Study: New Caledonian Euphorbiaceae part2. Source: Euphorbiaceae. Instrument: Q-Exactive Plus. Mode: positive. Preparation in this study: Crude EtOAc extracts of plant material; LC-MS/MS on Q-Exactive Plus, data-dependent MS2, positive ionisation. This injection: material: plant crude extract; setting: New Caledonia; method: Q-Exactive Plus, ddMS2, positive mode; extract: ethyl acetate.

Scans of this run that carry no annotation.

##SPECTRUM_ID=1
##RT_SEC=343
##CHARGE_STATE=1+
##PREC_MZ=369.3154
Ion m/z     height [%]
-----------------------
81.0704     54
93.0703     33
95.0860     46
107.0859    52
109.1015    33
119.0858    30
121.1014    44
133.1014    34
135.1169    65
147.1169    100
149.1325    36
161.1325    63
163.1482    48
189.1639    31

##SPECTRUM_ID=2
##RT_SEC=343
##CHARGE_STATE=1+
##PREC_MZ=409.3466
Ion m/z     height [%]
-----------------------
81.0704     70
95.0859     100
107.0858    65
109.1014    59
119.0857    41
121.1014    63
123.1170    41
133.1013    54
135.1169    66
147.1169    56
161.1324    56
187.1480    66
189.1637    59
201.1636    46

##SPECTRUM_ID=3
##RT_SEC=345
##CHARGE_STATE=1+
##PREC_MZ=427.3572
Ion m/z     height [%]
-----------------------
81.0705     70
95.0860     100
107.0859    42
109.1016    59
121.1015    42
123.1172    30
133.1014    37
135.1169    53
137.1327    62
147.1170    32
149.1325    30
159.1168    30
161.1328    33
201.1639    30

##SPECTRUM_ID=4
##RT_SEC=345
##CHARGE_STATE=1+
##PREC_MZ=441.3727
Ion m/z     height [%]
-----------------------
63.9722     30
69.0705     19
81.0704     62
95.0859     100
107.0859    31
109.1014    51
121.1012    27
123.1170    41
135.1169    36
137.1325    65
147.1168    20
149.1326    21
191.1793    31
215.1801    18

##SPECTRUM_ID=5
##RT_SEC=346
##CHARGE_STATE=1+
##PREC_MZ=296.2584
Ion m/z     height [%]
-----------------------
57.0706     75
67.0548     65
69.0705     98
71.0860     40
79.0549     32
81.0704     91
83.0860     57
93.0703     54
95.0859     76
107.0858    61
109.1015    52
121.1013    45
135.1168    62
153.1274    100

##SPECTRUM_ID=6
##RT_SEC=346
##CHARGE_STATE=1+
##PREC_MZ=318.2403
Ion m/z     height [%]
-----------------------
118.0415    4
135.0442    2
180.9802    3
182.9952    8
192.9787    10
210.9900    100
224.9688    4
229.0003    6
234.0058    12
318.2404    34

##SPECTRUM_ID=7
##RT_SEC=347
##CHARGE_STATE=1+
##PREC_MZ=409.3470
Ion m/z     height [%]
-----------------------
81.0705     68
95.0860     93
105.0703    46
107.0859    61
109.1015    52
121.1014    51
135.1170    56
145.1013    68
159.1169    58
161.1325    50
175.1482    49
189.1638    51
191.1795    68
201.1638    100

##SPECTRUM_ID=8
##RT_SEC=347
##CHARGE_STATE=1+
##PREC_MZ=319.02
Ion m/z     height [%]
-----------------------
118.0416    4
155.0001    3
182.9955    7
192.9792    10
210.9901    100
211.9932    4
224.9691    5
229.0015    5
234.0059    12

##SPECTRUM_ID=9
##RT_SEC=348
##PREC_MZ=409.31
Ion m/z     height [%]
-----------------------
81.0705     75
95.0860     100
107.0859    83
109.1015    60
121.1015    81
133.1013    73
135.1170    74
145.1014    93
147.1169    75
159.1170    82
161.1327    66
175.1483    66
191.1796    59
201.1639    96

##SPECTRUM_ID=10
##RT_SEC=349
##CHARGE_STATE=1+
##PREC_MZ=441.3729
Ion m/z     height [%]
-----------------------
64.0900     28
81.0706     59
95.0862     100
107.0861    35
109.1017    58
119.0857    27
121.1017    43
123.1174    40
133.1016    29
135.1172    37
137.1328    62
147.1171    29
149.1327    28
161.1329    29

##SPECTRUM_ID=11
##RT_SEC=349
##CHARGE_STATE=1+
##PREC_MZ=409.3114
Ion m/z     height [%]
-----------------------
81.0706     65
95.0861     97
107.0861    82
119.0859    68
121.1016    79
133.1016    83
135.1172    68
145.1015    85
147.1172    100
159.1171    97
161.1327    68
173.1329    70
175.1487    70
201.1642    79

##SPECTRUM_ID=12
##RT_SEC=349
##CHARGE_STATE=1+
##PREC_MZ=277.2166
Ion m/z     height [%]
-----------------------
67.0550     37
69.0706     18
71.0862     34
79.0549     50
81.0705     56
93.0705     100
95.0861     44
105.0703    18
107.0860    70
121.1015    64
133.1015    17
135.1171    79
149.1327    26
277.2166    35

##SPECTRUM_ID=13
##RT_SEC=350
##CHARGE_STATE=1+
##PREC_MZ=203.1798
Ion m/z     height [%]
-----------------------
64.0763     11
81.0705     27
91.0548     12
95.0861     49
105.0704    67
107.0860    27
109.1016    46
119.0860    41
121.1016    18
133.1015    52
147.1171    100
161.1327    32
175.1483    19
203.1798    96

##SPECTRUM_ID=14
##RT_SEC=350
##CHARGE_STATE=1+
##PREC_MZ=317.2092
Ion m/z     height [%]
-----------------------
56.9265     6
86.0797     6
95.0943     5
97.9914     7
128.0776    5
147.9117    6
162.0310    6
233.0819    9
233.7489    7
275.1282    10
279.3124    7
317.2090    100

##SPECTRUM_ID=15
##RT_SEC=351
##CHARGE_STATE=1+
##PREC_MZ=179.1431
Ion m/z     height [%]
-----------------------
67.0549     80
79.0547     50
81.0704     100
83.0496     32
91.0546     46
93.0702     46
95.0859     90
97.0651     38
105.0701    28
119.0856    45
133.1012    32
155.9747    37
161.1323    33
179.1428    74

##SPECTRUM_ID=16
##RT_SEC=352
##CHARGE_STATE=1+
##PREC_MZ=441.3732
Ion m/z     height [%]
-----------------------
63.9692     28
81.0706     85
95.0861     100
107.0861    50
109.1017    55
119.0859    30
121.1016    48
123.1172    45
133.1015    34
135.1170    46
137.1328    64
147.1172    36
149.1328    29
175.1484    30

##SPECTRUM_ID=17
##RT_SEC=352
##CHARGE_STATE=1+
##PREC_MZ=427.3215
Ion m/z     height [%]
-----------------------
81.0706     56
95.0861     100
107.0861    56
109.1018    59
121.1017    67
133.1015    86
135.1171    53
145.1017    37
147.1172    47
149.1328    45
161.1329    72
175.1483    43
187.1487    37
201.1642    46

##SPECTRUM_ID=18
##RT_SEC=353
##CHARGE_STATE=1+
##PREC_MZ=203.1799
Ion m/z     height [%]
-----------------------
69.0707     12
81.0705     26
84.9604     22
93.0705     13
95.0861     51
105.0704    39
107.0860    29
109.1017    48
119.0860    34
121.1016    20
133.1015    41
147.1171    84
161.1329    26
203.1798    100

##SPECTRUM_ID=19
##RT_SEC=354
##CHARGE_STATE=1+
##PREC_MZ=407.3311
Ion m/z     height [%]
-----------------------
81.0705     57
95.0860     100
107.0860    57
109.1016    75
119.0859    60
121.1015    67
133.1014    70
145.1014    52
147.1170    53
159.1169    52
161.1327    52
187.1484    71
201.1640    67
407.3267    50

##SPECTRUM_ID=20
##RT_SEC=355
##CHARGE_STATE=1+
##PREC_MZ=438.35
Ion m/z     height [%]
-----------------------
81.0704     60
95.0860     100
107.0859    74
109.1015    82
119.0858    59
121.1014    77
133.1013    71
135.1169    60
145.1012    46
147.1169    56
159.1168    52
161.1326    51
173.1325    48
175.1482    43

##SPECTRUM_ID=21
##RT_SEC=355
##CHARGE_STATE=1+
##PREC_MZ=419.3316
Ion m/z     height [%]
-----------------------
95.0861     97
107.0860    87
109.1016    100
119.0859    76
121.1016    94
133.1015    99
137.0963    90
147.1171    76
159.1170    80
161.1326    91
173.1328    75
175.1484    76
187.1485    81
419.3314    99

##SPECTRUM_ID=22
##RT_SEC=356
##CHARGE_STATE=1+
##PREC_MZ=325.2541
Ion m/z     height [%]
-----------------------
81.0708     29
95.0863     43
105.0706    100
107.0863    26
109.1019    22
119.0863    52
121.1021    19
131.0862    30
133.1018    27
145.1018    29
147.1177    20
189.1646    23
307.2433    25
325.2541    23

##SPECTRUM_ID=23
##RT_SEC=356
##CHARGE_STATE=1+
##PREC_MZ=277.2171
Ion m/z     height [%]
-----------------------
67.0551     85
69.0708     72
79.0551     73
81.0343     79
81.0707     84
93.0707     100
95.0499     71
95.0863     41
105.0706    39
107.0862    60
109.1018    35
133.1017    39
151.1123    38
277.2171    49

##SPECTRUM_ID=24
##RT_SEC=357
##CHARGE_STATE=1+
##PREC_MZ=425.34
Ion m/z     height [%]
-----------------------
69.0706     28
81.0705     57
95.0861     100
107.0861    41
109.1016    62
119.0861    29
121.1015    54
123.1173    37
133.1014    33
135.1170    47
137.1327    49
147.1171    41
149.1326    32
161.1329    32

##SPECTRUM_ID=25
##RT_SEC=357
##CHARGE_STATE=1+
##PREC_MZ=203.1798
Ion m/z     height [%]
-----------------------
69.0706     11
81.0705     25
84.9603     20
93.0705     12
95.0861     57
105.0703    31
107.0860    30
109.1016    42
119.0859    33
121.1015    25
133.1015    47
147.1171    77
161.1328    30
203.1798    100

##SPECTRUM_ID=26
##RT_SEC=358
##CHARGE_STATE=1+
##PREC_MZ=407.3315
Ion m/z     height [%]
-----------------------
81.0706     56
95.0861     100
107.0861    63
109.1017    72
119.0859    44
121.1016    67
133.1014    49
135.1172    57
145.1015    43
147.1171    47
149.1328    45
161.1329    49
173.1329    45
187.1485    45

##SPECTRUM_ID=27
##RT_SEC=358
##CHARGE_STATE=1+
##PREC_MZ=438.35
Ion m/z     height [%]
-----------------------
81.0704     60
95.0860     100
107.0858    65
109.1015    80
119.0858    55
121.1014    77
133.1013    65
135.1169    66
147.1169    61
159.1169    46
161.1324    51
175.1482    56
189.1639    48
201.1638    49

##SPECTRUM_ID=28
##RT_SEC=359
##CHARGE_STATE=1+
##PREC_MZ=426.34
Ion m/z     height [%]
-----------------------
81.0704     59
85.0653     41
95.0859     97
107.0858    75
109.1014    100
119.0856    44
121.1014    70
133.1012    91
135.1167    62
145.1012    41
147.1167    47
159.1165    41
161.1325    65
187.1481    46

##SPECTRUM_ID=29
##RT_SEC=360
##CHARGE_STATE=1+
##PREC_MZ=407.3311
Ion m/z     height [%]
-----------------------
81.0704     58
95.0859     100
107.0858    73
109.1015    76
119.0857    52
121.1013    75
133.1013    56
135.1168    59
145.1011    64
147.1169    57
159.1168    51
161.1325    65
187.1480    57
201.1637    64

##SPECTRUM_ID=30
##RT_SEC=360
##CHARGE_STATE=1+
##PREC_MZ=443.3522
Ion m/z     height [%]
-----------------------
81.0704     91
95.0859     100
107.0859    68
109.1014    97
119.0857    50
121.1015    83
123.1169    55
133.1013    57
135.1169    78
147.1168    46
159.1171    36
161.1328    47
175.1483    80
187.1479    45

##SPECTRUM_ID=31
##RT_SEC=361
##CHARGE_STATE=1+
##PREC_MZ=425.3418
Ion m/z     height [%]
-----------------------
81.0705     66
95.0859     100
107.0858    80
109.1016    95
119.0858    50
121.1014    63
123.1170    50
133.1013    80
135.1168    70
147.1170    63
149.1324    51
161.1326    70
189.1642    43
201.1639    45

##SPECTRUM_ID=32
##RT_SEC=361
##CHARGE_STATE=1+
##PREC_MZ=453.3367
Ion m/z     height [%]
-----------------------
81.0704     24
93.0704     34
95.0860     35
109.1016    25
119.0858    26
121.1015    100
133.1013    40
135.1169    25
145.1013    27
147.1171    25
159.1170    26
173.1326    23
187.1483    32
201.1638    33

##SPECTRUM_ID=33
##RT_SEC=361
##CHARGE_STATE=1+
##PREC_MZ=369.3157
Ion m/z     height [%]
-----------------------
81.0704     55
93.0703     30
95.0860     45
107.0859    47
109.1015    31
119.0858    30
121.1014    42
133.1013    32
135.1169    63
147.1169    100
149.1326    34
161.1325    58
163.1482    52
189.1637    28

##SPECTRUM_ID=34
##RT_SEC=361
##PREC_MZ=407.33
Ion m/z     height [%]
-----------------------
95.0860     100
107.0860    79
109.1016    66
119.0858    65
121.1015    74
133.1014    69
135.1169    57
145.1014    67
147.1171    69
159.1171    56
161.1327    79
187.1482    82
201.1639    71
407.3302    68

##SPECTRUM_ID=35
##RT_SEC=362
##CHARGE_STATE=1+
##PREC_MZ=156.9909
Ion m/z     height [%]
-----------------------
74.9381     33
78.9975     4
92.9485     9
97.0080     7
106.9923    19
115.9643    100
125.0027    22
133.9747    17

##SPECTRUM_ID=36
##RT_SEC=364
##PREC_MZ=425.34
Ion m/z     height [%]
-----------------------
81.0704     55
95.0859     100
107.0859    50
109.1014    74
121.1013    49
123.1170    45
133.1013    31
135.1169    50
137.1325    46
147.1167    35
149.1325    28
161.1324    36
191.1794    68
217.1951    55

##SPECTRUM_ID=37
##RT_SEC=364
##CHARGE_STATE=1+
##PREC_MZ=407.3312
Ion m/z     height [%]
-----------------------
81.0704     66
95.0860     100
107.0859    61
109.1015    62
119.0858    46
121.1013    66
133.1013    52
135.1169    49
145.1011    44
147.1168    52
149.1325    43
161.1326    44
187.1482    53
201.1636    47

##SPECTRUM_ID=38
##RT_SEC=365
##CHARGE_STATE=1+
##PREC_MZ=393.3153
Ion m/z     height [%]
-----------------------
95.0860     89
107.0859    53
109.1015    73
119.0857    57
121.1014    59
133.1013    76
135.1169    44
145.1012    63
147.1169    65
159.1169    100
161.1326    49
173.1326    67
187.1483    87
201.1637    48

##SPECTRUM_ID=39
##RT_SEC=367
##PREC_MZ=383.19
Ion m/z     height [%]
-----------------------
55.0550     4
83.0497     7
95.0859     4
284.1044    5
299.1277    25
301.1431    3
312.0988    4
313.1436    9
323.1638    5
327.1227    100
327.1937    3
328.1263    10
355.1908    11
383.1855    7

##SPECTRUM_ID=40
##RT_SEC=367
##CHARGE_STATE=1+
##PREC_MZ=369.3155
Ion m/z     height [%]
-----------------------
81.0704     42
93.0703     29
95.0860     40
105.0703    26
107.0859    39
109.1015    29
119.0857    28
121.1014    40
133.1013    32
135.1169    55
147.1169    100
149.1326    28
161.1325    51
163.1482    32

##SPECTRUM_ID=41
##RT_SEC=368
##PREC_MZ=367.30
Ion m/z     height [%]
-----------------------
91.0547     17
93.0704     18
95.0860     20
105.0703    24
107.0859    20
109.1015    16
119.0858    23
121.1015    22
133.1014    25
135.1169    25
145.1014    19
147.1169    100
149.1327    24
161.1326    50

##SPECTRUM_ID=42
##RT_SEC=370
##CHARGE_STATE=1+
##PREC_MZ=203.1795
Ion m/z     height [%]
-----------------------
81.0704     19
93.0703     14
95.0859     55
105.0702    23
107.0859    32
109.1015    39
119.0857    23
121.1014    18
123.1170    8
133.1012    27
147.1168    50
161.1325    21
175.1481    11
203.1795    100

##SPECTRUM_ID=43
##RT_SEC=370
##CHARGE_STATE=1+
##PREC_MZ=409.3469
Ion m/z     height [%]
-----------------------
81.0705     43
95.0860     100
107.0859    52
109.1014    66
119.0859    47
121.1014    63
133.1014    42
135.1170    55
147.1169    38
161.1325    43
163.1484    37
187.1483    40
189.1638    44
203.1796    40

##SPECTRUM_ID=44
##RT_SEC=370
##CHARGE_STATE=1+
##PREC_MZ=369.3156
Ion m/z     height [%]
-----------------------
81.0705     37
95.0860     46
107.0859    46
109.1015    30
119.0857    32
121.1014    43
133.1013    33
135.1170    57
147.1169    100
149.1326    33
161.1326    53
163.1483    35
189.1639    27
229.1951    28

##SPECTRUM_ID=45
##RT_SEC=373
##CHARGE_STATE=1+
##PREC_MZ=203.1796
Ion m/z     height [%]
-----------------------
81.0704     20
84.9601     7
93.0702     14
95.0859     58
105.0702    24
107.0859    31
109.1015    42
119.0858    30
121.1014    18
133.1013    32
147.1168    51
161.1323    22
175.1481    13
203.1795    100

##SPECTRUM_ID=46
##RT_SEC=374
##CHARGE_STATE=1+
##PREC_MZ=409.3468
Ion m/z     height [%]
-----------------------
81.0704     52
95.0860     100
107.0859    55
109.1015    52
119.0858    43
121.1014    66
123.1170    67
133.1012    44
135.1170    68
147.1169    40
149.1326    40
187.1482    42
189.1640    43
213.1638    71

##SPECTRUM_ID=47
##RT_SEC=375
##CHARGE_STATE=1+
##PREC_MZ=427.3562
Ion m/z     height [%]
-----------------------
81.0703     68
95.0858     100
107.0857    69
109.1013    60
119.0856    37
121.1012    57
133.1010    45
135.1166    56
137.1326    38
145.1010    40
147.1167    37
161.1321    47
191.1794    49
201.1638    40

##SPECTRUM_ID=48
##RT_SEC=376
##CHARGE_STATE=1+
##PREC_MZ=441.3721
Ion m/z     height [%]
-----------------------
81.0703     45
95.0858     70
107.0857    34
109.1013    43
121.1010    37
123.1168    100
133.1010    30
135.1167    43
137.1322    34
147.1167    36
149.1326    29
161.1320    28
187.1478    30
227.1788    37

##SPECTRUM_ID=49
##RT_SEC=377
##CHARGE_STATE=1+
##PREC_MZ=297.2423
Ion m/z     height [%]
-----------------------
57.0706     25
67.0548     19
69.0704     15
71.0861     27
81.0704     34
83.0861     10
93.0702     11
95.0859     40
97.1015     13
107.0858    12
109.1015    21
121.1013    16
169.1586    20
183.1379    100

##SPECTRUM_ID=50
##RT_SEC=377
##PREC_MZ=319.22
Ion m/z     height [%]
-----------------------
118.0416    4
135.0442    3
153.9925    2
155.0000    3
180.9790    2
182.9948    7
192.9790    11
210.9898    100
211.9930    7
224.9690    5
229.0008    5
234.0058    12

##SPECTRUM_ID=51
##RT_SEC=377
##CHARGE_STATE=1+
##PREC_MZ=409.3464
Ion m/z     height [%]
-----------------------
81.0704     61
95.0859     100
107.0858    54
109.1013    52
119.0857    43
121.1012    66
123.1170    48
133.1011    53
135.1170    56
147.1168    54
149.1324    48
161.1325    87
201.1642    47
213.1636    49

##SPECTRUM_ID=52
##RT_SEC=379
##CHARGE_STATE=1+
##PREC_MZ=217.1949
Ion m/z     height [%]
-----------------------
81.0704     25
95.0859     57
105.0701    25
107.0858    31
109.1014    55
119.0857    30
121.1013    49
123.1169    23
133.1013    32
135.1168    23
147.1168    45
161.1324    57
175.1483    22
217.1951    100

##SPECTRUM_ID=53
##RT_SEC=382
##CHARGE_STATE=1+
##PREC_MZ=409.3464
Ion m/z     height [%]
-----------------------
81.0704     57
95.0859     100
107.0858    67
109.1015    61
119.0857    46
121.1013    72
123.1170    47
133.1012    42
135.1169    61
147.1168    50
161.1324    48
187.1481    43
189.1637    55
201.1637    43

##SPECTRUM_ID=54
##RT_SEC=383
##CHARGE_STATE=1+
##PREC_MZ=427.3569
Ion m/z     height [%]
-----------------------
81.0704     54
95.0860     75
107.0858    51
109.1014    50
119.0857    35
121.1014    100
123.1170    78
133.1013    37
135.1169    57
145.1010    39
147.1168    36
159.1167    39
189.1639    36
213.1639    41

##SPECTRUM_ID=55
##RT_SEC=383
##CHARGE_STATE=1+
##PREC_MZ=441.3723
Ion m/z     height [%]
-----------------------
64.0058     36
81.0703     66
95.0859     100
107.0856    40
109.1014    57
121.1012    48
123.1168    97
133.1012    35
135.1168    49
137.1324    71
147.1167    32
149.1324    33
173.1324    29
187.1477    30

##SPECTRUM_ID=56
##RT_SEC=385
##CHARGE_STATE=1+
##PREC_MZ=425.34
Ion m/z     height [%]
-----------------------
81.0704     66
93.0703     33
95.0859     100
107.0859    51
109.1014    70
119.0858    35
121.1012    65
123.1170    46
133.1012    45
135.1167    54
137.1324    41
147.1167    37
161.1324    46
189.1637    33

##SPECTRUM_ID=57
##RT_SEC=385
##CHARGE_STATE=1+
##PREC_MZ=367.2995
Ion m/z     height [%]
-----------------------
81.0704     19
93.0703     21
95.0860     25
105.0701    23
107.0858    25
109.1014    19
119.0857    25
121.1013    24
133.1012    29
135.1169    23
145.1011    22
147.1167    100
149.1324    26
161.1324    52

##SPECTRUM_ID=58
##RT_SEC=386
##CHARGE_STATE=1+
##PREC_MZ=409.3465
Ion m/z     height [%]
-----------------------
81.0704     59
95.0859     100
107.0858    61
109.1014    57
119.0857    47
121.1013    70
133.1012    49
135.1169    62
145.1011    48
147.1169    45
149.1324    42
161.1325    51
187.1480    44
201.1636    50

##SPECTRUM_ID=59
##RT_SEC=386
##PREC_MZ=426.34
Ion m/z     height [%]
-----------------------
81.0704     65
95.0859     100
107.0858    64
109.1014    73
119.0857    45
121.1014    69
123.1168    40
133.1013    54
135.1168    72
137.1325    36
147.1168    44
149.1325    47
161.1322    56
191.1795    37

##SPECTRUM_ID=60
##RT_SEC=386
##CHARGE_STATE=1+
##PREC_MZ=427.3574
Ion m/z     height [%]
-----------------------
69.0705     31
81.0704     59
95.0860     100
107.0859    64
109.1015    61
121.1014    70
123.1170    36
133.1012    32
135.1169    51
147.1170    37
149.1324    31
177.1639    86
189.1639    32
203.1797    33

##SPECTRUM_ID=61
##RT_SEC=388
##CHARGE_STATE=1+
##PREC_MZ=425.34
Ion m/z     height [%]
-----------------------
64.0071     30
81.0703     63
95.0858     100
107.0858    50
109.1013    65
119.0857    38
121.1012    56
123.1168    34
133.1012    37
135.1167    50
137.1325    36
147.1166    35
161.1322    38
189.1636    30

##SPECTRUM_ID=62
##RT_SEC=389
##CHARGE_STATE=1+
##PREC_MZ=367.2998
Ion m/z     height [%]
-----------------------
81.0705     17
93.0703     20
95.0859     26
105.0702    31
107.0858    30
109.1014    24
119.0857    21
121.1014    26
133.1012    29
135.1168    24
145.1011    18
147.1168    100
149.1324    24
161.1324    47

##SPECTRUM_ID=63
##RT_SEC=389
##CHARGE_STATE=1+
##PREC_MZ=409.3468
Ion m/z     height [%]
-----------------------
81.0704     62
95.0859     100
107.0858    71
109.1014    69
119.0859    42
121.1014    78
133.1013    50
135.1169    61
147.1169    40
149.1325    43
161.1324    39
187.1479    45
189.1636    46
201.1636    45

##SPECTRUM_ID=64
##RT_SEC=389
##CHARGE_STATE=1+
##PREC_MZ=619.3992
Ion m/z     height [%]
-----------------------
81.0703     9
95.0859     19
105.0702    7
107.0857    9
109.1016    9
119.0858    9
121.1013    11
133.1012    8
135.1170    11
163.0389    100
175.1481    11
177.1637    10
189.1637    12
203.1794    12

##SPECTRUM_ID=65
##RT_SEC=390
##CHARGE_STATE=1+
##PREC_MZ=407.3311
Ion m/z     height [%]
-----------------------
81.0704     78
93.0702     42
95.0859     100
107.0858    75
109.1014    69
119.0857    50
121.1013    73
123.1170    43
133.1012    57
135.1168    63
147.1169    52
159.1170    54
161.1325    42
201.1637    43

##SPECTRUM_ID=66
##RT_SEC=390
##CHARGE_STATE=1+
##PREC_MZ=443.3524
Ion m/z     height [%]
-----------------------
81.0704     69
93.0703     52
95.0859     100
107.0857    56
109.1015    55
119.0857    46
121.1013    98
123.1170    93
133.1013    37
135.1169    53
137.1324    39
142.9384    31
147.1166    33
161.1323    32

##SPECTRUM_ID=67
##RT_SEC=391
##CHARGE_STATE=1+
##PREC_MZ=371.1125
Ion m/z     height [%]
-----------------------
79.0547     16
107.0494    77
123.0442    15
124.0521    13
161.0597    12
167.0701    100
217.0494    98
247.0750    11
265.0856    15
271.0598    12
286.0827    17
293.0804    26
299.0915    21
307.0597    19

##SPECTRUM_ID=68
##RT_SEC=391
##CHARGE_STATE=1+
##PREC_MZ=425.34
Ion m/z     height [%]
-----------------------
81.0703     64
95.0859     100
107.0858    61
109.1014    75
119.0857    40
121.1014    58
123.1168    40
133.1013    47
135.1168    53
137.1325    44
147.1168    43
149.1325    47
161.1326    35
191.1795    41

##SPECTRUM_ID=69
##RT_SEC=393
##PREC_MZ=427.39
Ion m/z     height [%]
-----------------------
81.0705     8
95.0860     13
107.0858    6
109.1016    9
121.1014    7
123.1172    5
133.1014    6
135.1170    7
147.1169    5
149.1326    5
161.1326    8
175.1485    5
324.3262    100
325.3293    13

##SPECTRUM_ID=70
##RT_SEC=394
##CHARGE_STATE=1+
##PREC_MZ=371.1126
Ion m/z     height [%]
-----------------------
89.0602     25
107.0494    53
123.0442    23
167.0703    69
192.0779    21
217.0497    57
217.0855    100
247.0754    22
261.0757    29
265.0856    24
293.0806    34
307.0603    51
312.0991    30
321.0757    21

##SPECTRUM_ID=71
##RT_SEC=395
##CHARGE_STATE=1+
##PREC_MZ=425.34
Ion m/z     height [%]
-----------------------
81.0703     53
95.0859     100
107.0858    46
109.1014    63
119.0855    30
121.1013    46
123.1169    39
133.1010    33
135.1168    41
137.1325    40
147.1167    37
149.1325    27
161.1324    32
191.1795    27

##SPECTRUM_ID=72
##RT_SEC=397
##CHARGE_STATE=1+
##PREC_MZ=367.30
Ion m/z     height [%]
-----------------------
81.0704     36
93.0703     24
95.0859     47
105.0702    26
107.0858    25
109.1015    37
119.0858    27
121.1014    39
123.1169    21
133.1012    31
135.1171    37
147.1169    100
149.1325    32
161.1324    54

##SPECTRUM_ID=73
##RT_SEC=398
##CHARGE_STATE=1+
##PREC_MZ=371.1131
Ion m/z     height [%]
-----------------------
79.0548     14
89.0602     19
107.0495    87
123.0443    87
124.0528    11
161.0596    12
167.0703    95
192.0780    13
217.0497    100
217.0849    47
261.0754    18
293.0805    18
299.0915    15
312.0988    15

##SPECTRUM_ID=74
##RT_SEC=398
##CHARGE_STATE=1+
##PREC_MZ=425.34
Ion m/z     height [%]
-----------------------
69.0706     31
81.0704     65
95.0860     100
107.0859    49
109.1016    65
119.0858    34
121.1014    52
123.1171    41
133.1014    32
135.1170    46
137.1326    45
147.1169    31
161.1327    36
175.1483    30

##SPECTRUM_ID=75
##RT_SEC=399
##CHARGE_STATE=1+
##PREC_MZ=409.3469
Ion m/z     height [%]
-----------------------
81.0704     42
95.0859     75
107.0858    46
109.1014    55
119.0857    43
121.1014    57
123.1170    32
133.1013    56
135.1169    48
147.1168    45
161.1325    38
187.1481    39
189.1638    100
203.1794    35

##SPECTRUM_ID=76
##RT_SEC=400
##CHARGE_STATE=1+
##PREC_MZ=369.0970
Ion m/z     height [%]
-----------------------
219.0804    7
247.0751    10
262.0619    8
263.0696    10
265.0857    12
280.0367    8
291.0649    26
308.0672    8
319.0600    7
323.0908    32
337.0703    20
351.0862    100
352.0894    12
355.0811    9

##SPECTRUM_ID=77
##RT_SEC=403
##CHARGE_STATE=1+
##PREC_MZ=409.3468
Ion m/z     height [%]
-----------------------
81.0703     66
93.0702     38
95.0859     100
107.0858    64
109.1014    63
119.0855    41
121.1012    63
133.1011    44
135.1167    65
147.1167    42
149.1323    50
161.1323    49
163.1480    43
189.1635    44

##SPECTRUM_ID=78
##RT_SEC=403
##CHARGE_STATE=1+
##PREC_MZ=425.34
Ion m/z     height [%]
-----------------------
69.0706     26
81.0704     66
95.0860     100
107.0859    37
109.1015    56
121.1014    45
123.1170    40
133.1013    32
135.1169    41
137.1325    55
147.1169    29
149.1325    27
161.1326    27
191.1794    29

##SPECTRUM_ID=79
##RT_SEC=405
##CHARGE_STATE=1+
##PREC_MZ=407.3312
Ion m/z     height [%]
-----------------------
81.0704     59
95.0859     100
107.0858    80
109.1015    78
119.0857    52
121.1014    82
133.1012    64
145.1011    82
147.1168    65
159.1168    52
161.1325    60
175.1480    53
187.1480    64
201.1637    82

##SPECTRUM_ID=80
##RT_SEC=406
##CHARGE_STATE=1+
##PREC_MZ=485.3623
Ion m/z     height [%]
-----------------------
85.0652     35
95.0860     55
107.0859    34
109.1014    49
121.1013    58
133.1012    100
135.1168    34
145.1012    41
147.1169    49
149.1325    35
161.1325    61
187.1479    53
189.1636    34
205.1585    79

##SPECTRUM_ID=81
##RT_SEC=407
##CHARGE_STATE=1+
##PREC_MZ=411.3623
Ion m/z     height [%]
-----------------------
81.0704     77
93.0704     21
95.0859     100
107.0858    30
109.1014    43
119.0857    25
121.1013    37
123.1170    35
133.1013    22
135.1168    33
137.1325    65
147.1169    28
149.1325    27
161.1326    23

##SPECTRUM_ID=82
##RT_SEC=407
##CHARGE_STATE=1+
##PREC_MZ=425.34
Ion m/z     height [%]
-----------------------
64.0865     45
81.0705     48
95.0861     100
107.0861    54
109.1016    76
119.0859    43
121.1017    66
123.1171    42
133.1014    66
135.1169    40
137.1326    45
147.1171    39
161.1327    46
201.1641    45

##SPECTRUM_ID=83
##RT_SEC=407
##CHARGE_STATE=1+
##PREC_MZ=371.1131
Ion m/z     height [%]
-----------------------
79.0549     13
107.0496    76
124.0522    10
152.0470    4
161.0599    13
167.0704    87
168.0738    5
217.0498    100
218.0534    6
279.0662    5
293.0808    9
299.0919    17
321.0765    4
338.0774    4

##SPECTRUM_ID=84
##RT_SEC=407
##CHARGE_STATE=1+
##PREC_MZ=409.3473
Ion m/z     height [%]
-----------------------
81.0705     74
95.0860     100
107.0859    60
109.1016    58
121.1015    71
133.1014    62
135.1170    77
147.1169    61
149.1326    55
161.1326    100
187.1484    52
189.1639    53
191.1798    52
201.1640    68

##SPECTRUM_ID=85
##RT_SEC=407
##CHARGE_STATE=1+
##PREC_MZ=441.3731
Ion m/z     height [%]
-----------------------
81.0704     67
95.0860     100
107.0858    32
109.1015    53
119.0859    28
121.1014    42
123.1171    68
133.1013    26
135.1170    36
137.1325    73
147.1169    24
149.1326    29
159.1166    23
187.1480    27

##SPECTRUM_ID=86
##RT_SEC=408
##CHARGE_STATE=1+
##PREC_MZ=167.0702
Ion m/z     height [%]
-----------------------
79.0547     45
81.0703     6
91.0546     3
95.0495     4
107.0494    100
108.0526    4
115.9642    30
116.9726    9
117.9596    25
118.9675    7
124.0520    18
125.0602    5
152.0467    10
167.0702    22

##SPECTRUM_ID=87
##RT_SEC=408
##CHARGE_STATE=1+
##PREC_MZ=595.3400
Ion m/z     height [%]
-----------------------
480.2172    23
494.2323    7
495.2409    38
496.2474    22
497.2517    4
511.2720    82
512.2756    13
513.2526    7
513.2882    7
529.2829    100
530.2863    17
531.2984    48
532.3008    8
571.3273    4

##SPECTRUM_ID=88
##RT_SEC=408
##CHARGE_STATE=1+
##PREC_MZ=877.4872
Ion m/z     height [%]
-----------------------
239.0318    6
393.0946    10
453.1160    100
454.1199    12

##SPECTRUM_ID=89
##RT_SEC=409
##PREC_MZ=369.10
Ion m/z     height [%]
-----------------------
219.0807    22
247.0754    36
263.0702    14
265.0860    19
280.0368    10
291.0651    36
308.0686    11
309.0758    11
319.0598    12
323.0914    39
337.0707    43
351.0865    100
352.0900    11
355.0824    9

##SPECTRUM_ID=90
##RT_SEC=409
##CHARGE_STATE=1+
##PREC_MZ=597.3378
Ion m/z     height [%]
-----------------------
481.2202    15
482.2116    23
496.2421    26
497.2384    42
498.2429    22
512.2757    32
513.2683    78
514.2690    17
515.2526    8
530.2858    46
531.2791    100
532.2927    29
533.2952    43
534.2972    10

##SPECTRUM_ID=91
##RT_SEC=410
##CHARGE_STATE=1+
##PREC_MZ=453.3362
Ion m/z     height [%]
-----------------------
64.0794     29
81.0704     41
95.0860     77
107.0858    47
109.1015    54
119.0857    47
121.1014    52
133.1012    39
135.1170    71
147.1168    46
175.1482    79
189.1638    100
191.1800    29
203.1433    36
